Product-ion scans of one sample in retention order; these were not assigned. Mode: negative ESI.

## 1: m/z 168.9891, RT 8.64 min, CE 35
(78.957, 358);(96.968, 1000);(125.095, 37)

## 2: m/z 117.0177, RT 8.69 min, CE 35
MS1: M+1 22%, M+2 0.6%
(73.028, 1000);(74.031, 82);(99.007, 90);(117.018, 240)

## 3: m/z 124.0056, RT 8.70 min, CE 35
(79.956, 396);(87.923, 24);(103.105, 31);(124.006, 1000)

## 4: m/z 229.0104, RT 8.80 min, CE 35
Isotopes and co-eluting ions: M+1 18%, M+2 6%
(78.957, 440);(96.968, 1000);(138.978, 138)

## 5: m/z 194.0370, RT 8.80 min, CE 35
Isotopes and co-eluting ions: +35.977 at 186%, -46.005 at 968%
(71.012, 31);(72.992, 31);(75.007, 243);(78.957, 203);(80.964, 1000);(107.049, 168);(113.023, 58);(124.006, 74);(129.018, 72);(136.930, 158);(145.931, 70);(151.005, 41);(151.039, 99);(152.033, 40);(177.039, 35)

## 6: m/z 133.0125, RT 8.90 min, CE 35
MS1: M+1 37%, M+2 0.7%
(71.012, 458);(72.016, 63);(72.991, 92);(89.023, 71);(89.042, 39);(115.002, 1000);(116.005, 229);(133.012, 386)

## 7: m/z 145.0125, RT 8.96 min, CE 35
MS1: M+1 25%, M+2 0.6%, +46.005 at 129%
(56.994, 157);(57.033, 69);(71.012, 62);(73.028, 155);(99.007, 40);(101.023, 1000);(101.059, 73);(102.026, 105);(102.054, 132);(115.002, 42);(128.034, 82);(145.013, 124)

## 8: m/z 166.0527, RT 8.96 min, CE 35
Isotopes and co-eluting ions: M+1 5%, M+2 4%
(68.994, 107);(79.956, 370);(80.963, 48);(122.023, 91);(122.031, 30);(123.018, 12);(166.053, 1000)

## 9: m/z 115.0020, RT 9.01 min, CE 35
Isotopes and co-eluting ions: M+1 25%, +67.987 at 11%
(68.994, 53);(71.012, 1000);(71.049, 70);(72.016, 82);(115.002, 88)

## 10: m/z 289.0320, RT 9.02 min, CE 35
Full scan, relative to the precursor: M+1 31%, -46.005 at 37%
(53.938, 65);(78.958, 230);(80.091, 85);(88.017, 81);(96.968, 1000);(133.013, 277);(153.066, 86)

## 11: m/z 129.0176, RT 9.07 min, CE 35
(57.033, 115);(58.992, 1000);(67.017, 242);(68.994, 967);(74.022, 36);(83.923, 33);(85.028, 325);(111.044, 40);(129.017, 81)

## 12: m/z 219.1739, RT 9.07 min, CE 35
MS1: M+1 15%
(78.957, 14);(99.007, 6);(122.905, 7);(219.174, 1000)

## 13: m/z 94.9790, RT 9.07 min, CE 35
(76.968, 1000);(94.979, 790)

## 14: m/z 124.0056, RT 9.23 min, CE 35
(75.626, 32);(78.514, 42);(79.956, 380);(91.240, 68);(91.245, 46);(112.527, 39);(124.006, 1000)

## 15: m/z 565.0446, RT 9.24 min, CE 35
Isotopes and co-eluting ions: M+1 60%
(78.957, 1000);(96.968, 623);(97.934, 42);(111.019, 108);(150.979, 68);(158.924, 243);(201.966, 49);(202.029, 49);(211.000, 163);(241.010, 222);(241.956, 61);(247.133, 46);(272.956, 178);(280.022, 70);(320.978, 68);(323.026, 591);(384.984, 81);(550.219, 53)

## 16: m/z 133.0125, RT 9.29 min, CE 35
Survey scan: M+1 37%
(71.012, 447);(72.016, 73);(72.991, 98);(89.023, 62);(115.002, 1000);(116.005, 208);(133.012, 371)

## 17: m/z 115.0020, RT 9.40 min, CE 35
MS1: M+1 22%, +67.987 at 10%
(68.994, 39);(71.012, 1000);(71.049, 62);(72.016, 70);(115.002, 124)

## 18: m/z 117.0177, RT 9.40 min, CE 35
(60.992, 850);(72.016, 151);(72.968, 224);(73.019, 226);(73.028, 1000);(74.992, 74);(99.924, 102);(117.018, 165)

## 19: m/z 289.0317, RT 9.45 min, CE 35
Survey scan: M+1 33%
(78.957, 178);(96.968, 1000);(131.081, 47);(132.028, 49);(138.978, 33)

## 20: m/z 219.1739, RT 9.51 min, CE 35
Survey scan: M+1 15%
(78.957, 5);(219.174, 1000)

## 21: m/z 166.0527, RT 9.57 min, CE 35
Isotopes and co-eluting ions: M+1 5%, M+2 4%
(68.994, 92);(79.956, 341);(80.964, 29);(122.031, 30);(122.966, 16);(166.053, 1000)

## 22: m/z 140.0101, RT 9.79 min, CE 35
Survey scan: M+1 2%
(74.992, 61);(78.957, 1000);(122.905, 201);(140.010, 65)

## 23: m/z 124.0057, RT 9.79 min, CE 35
(55.077, 29);(56.994, 32);(77.016, 46);(79.956, 521);(124.006, 1000)

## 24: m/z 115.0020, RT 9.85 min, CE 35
(59.013, 91);(60.992, 948);(62.938, 84);(67.029, 81);(72.968, 305);(73.028, 1000);(90.092, 80);(96.965, 90);(99.924, 233)

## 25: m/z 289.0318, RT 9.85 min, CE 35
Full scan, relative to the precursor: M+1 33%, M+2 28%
(78.958, 231);(96.968, 1000);(100.002, 95);(105.089, 98);(169.061, 106);(270.843, 101)

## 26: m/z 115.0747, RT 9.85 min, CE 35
(59.012, 43);(68.994, 121);(71.012, 1000);(71.049, 133);(79.020, 36);(115.075, 492)

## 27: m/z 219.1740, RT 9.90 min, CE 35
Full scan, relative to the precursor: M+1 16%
(219.092, 12);(219.130, 10);(219.174, 1000);(219.208, 14);(219.268, 10)

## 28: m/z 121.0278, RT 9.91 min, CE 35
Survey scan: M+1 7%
(93.033, 137);(94.991, 65);(108.019, 17);(121.028, 1000)

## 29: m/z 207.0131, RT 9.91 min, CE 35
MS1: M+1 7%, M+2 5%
(75.007, 319);(89.023, 70);(120.044, 32);(135.028, 1000)

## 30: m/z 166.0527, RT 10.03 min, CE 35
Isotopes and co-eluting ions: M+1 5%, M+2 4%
(68.994, 96);(79.956, 362);(80.963, 32);(122.966, 29);(140.976, 16);(166.053, 1000)

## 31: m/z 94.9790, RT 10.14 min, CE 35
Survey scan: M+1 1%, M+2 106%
(76.968, 1000);(94.979, 806)

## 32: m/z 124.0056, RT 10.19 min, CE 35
(79.956, 332);(90.114, 113);(124.005, 1000)

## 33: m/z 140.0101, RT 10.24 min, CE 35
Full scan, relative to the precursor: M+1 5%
(74.992, 83);(78.957, 1000);(122.905, 158);(140.010, 56)

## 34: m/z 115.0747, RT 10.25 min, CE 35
(68.994, 89);(71.012, 1000);(71.049, 129);(72.015, 46);(115.075, 570)

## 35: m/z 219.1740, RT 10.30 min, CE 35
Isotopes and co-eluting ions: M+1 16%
(219.084, 12);(219.138, 10);(219.174, 1000);(219.220, 8);(219.252, 9)

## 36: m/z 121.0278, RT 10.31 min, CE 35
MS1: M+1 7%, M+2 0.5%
(93.033, 203);(94.991, 77);(108.020, 35);(121.028, 1000)

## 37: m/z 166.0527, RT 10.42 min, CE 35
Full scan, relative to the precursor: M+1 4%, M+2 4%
(68.994, 115);(78.957, 356);(79.956, 365);(80.964, 29);(122.966, 16);(166.053, 1000)

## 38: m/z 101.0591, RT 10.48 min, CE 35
(56.994, 1000);(60.992, 557);(99.041, 42);(101.059, 781)

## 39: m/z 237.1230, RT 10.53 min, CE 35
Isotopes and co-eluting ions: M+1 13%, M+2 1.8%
(59.012, 31);(76.968, 26);(78.957, 46);(94.979, 123);(96.958, 47);(96.968, 39);(149.059, 54);(166.053, 307);(193.133, 210);(224.258, 24);(237.123, 1000)

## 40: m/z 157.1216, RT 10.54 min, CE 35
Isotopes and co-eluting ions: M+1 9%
(78.957, 25);(86.023, 177);(90.970, 487);(99.043, 27);(113.059, 68);(114.018, 22);(125.157, 22);(157.122, 1000)

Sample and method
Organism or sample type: Mus musculus
Acquired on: Thermo Q Exactive Orbitrap
Preparation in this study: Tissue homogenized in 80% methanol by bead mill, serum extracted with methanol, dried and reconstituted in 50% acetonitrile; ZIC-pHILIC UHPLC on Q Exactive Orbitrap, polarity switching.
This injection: time: embryonic day 12; genotype: Akita diabetic dam; health: diabetic pregnancy (hyperglycemic); treatment: 13C-glucose infusion of dam for 3 hours; material: fetal heart
Project: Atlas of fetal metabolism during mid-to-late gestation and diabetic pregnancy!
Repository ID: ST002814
